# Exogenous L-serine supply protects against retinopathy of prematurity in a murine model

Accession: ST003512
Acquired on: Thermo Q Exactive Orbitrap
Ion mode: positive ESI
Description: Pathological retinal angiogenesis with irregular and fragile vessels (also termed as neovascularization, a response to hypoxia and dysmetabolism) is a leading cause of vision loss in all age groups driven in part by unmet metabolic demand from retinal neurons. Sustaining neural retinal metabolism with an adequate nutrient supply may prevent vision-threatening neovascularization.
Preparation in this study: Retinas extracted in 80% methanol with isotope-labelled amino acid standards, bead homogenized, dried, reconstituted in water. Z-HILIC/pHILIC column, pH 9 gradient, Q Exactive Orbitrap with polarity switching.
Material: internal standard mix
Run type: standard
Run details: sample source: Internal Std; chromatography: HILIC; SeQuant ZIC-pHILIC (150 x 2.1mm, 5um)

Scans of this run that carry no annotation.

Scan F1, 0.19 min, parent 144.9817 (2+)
m/z (Th):
157.277,144.982,134.018,134.008,121.966,105.617,100.661,90.490,90.257,88.470,88.398,84.760,81.518,78.367,69.326,64.233,63.532,63.254,62.930,62.272,59.552,59.426,56.053
relative abundance:
11,25,11,17,95,12,12,12,11,20,13,14,12,15,13,12,12,11,100,16,12,13,13

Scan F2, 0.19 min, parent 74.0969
m/z (Th):
74.097,64.092,62.739,62.704,62.568,62.297,62.272,57.071,57.045,55.142
relative abundance:
100,2,2,1,4,3,3,2,3,2

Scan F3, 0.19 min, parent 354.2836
m/z (Th):
290.950,134.017,103.076,81.047,77.996,69.928,69.902,62.978,56.988
relative abundance:
42,42,100,41,38,40,53,50,40

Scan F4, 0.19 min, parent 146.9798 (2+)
m/z (Th):
146.980,134.012,129.793,123.964,115.555,103.814,100.818,88.470,84.758,78.370,78.338,77.996,69.905,69.901,69.537,65.525,64.928,64.517,64.092,63.392,62.271,61.893,61.363,60.447,59.178,59.175,58.066,56.294
relative abundance:
25,18,17,78,17,19,19,22,29,38,21,24,22,19,19,20,100,21,20,20,28,27,17,19,17,18,21,17

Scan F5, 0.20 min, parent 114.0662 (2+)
m/z (Th):
114.066,100.661,96.769,96.081,88.473,87.270,84.759,79.055,78.377,78.370,69.910,69.905,69.070,63.906,62.273,62.163,61.495,61.230,60.968,59.051,58.990,58.927,55.753
relative abundance:
100,19,15,13,14,13,16,34,11,20,13,13,30,12,13,13,14,17,14,15,13,12,11

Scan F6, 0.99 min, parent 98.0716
m/z (Th):
98.072,95.022,81.045,69.901,56.940,52.937
relative abundance:
100,62,89,90,59,60

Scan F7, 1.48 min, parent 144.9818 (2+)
m/z (Th):
148.324,142.307,134.014,121.966,115.554,91.088,88.469,84.758,81.117,78.367,78.338,69.903,62.930,62.739,62.432,61.494,61.230,60.967,60.836,60.318,57.498
relative abundance:
10,9,16,100,10,9,15,13,10,19,10,15,97,11,11,16,15,11,10,9,9

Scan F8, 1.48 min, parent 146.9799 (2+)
m/z (Th):
157.270,134.011,133.262,123.964,115.554,100.657,92.659,84.764,84.758,78.365,78.336,75.139,69.902,69.874,69.034,67.310,66.410,64.928,63.116,62.735,62.273,62.231,61.229,60.773,58.680,57.463,56.869,51.916
relative abundance:
21,26,17,59,23,25,19,19,20,32,25,15,29,17,51,16,17,100,19,26,29,21,18,17,18,18,17,17

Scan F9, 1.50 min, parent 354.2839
m/z (Th):
306.186,151.852,87.944,69.903,62.977,59.050
relative abundance:
76,69,77,87,90,100

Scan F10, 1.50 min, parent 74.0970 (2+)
m/z (Th):
91.688,90.491,88.842,88.471,84.756,80.379,78.368,74.097,69.903,64.660,63.135,62.739,62.270,62.163,61.894,61.759,61.296,60.837,60.706,60.578,60.191,58.555,57.046,56.751,56.050,54.804
relative abundance:
4,4,3,5,6,3,6,100,4,5,4,4,4,5,4,4,3,5,4,3,4,4,3,3,6,3

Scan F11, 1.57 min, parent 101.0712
m/z (Th):
89.935,69.903,64.092,59.061,56.927
relative abundance:
59,79,93,100,63

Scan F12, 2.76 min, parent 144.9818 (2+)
m/z (Th):
144.981,134.015,121.966,115.550,88.469,84.755,78.335,72.273,69.902,65.884,63.080,62.930,62.841,62.715,62.567,62.298,62.270,61.362,61.231,60.969,60.837,59.681,59.051,58.859,57.105
relative abundance:
10,9,82,10,17,15,10,9,15,8,8,100,15,11,8,9,10,9,11,10,13,11,12,8,7
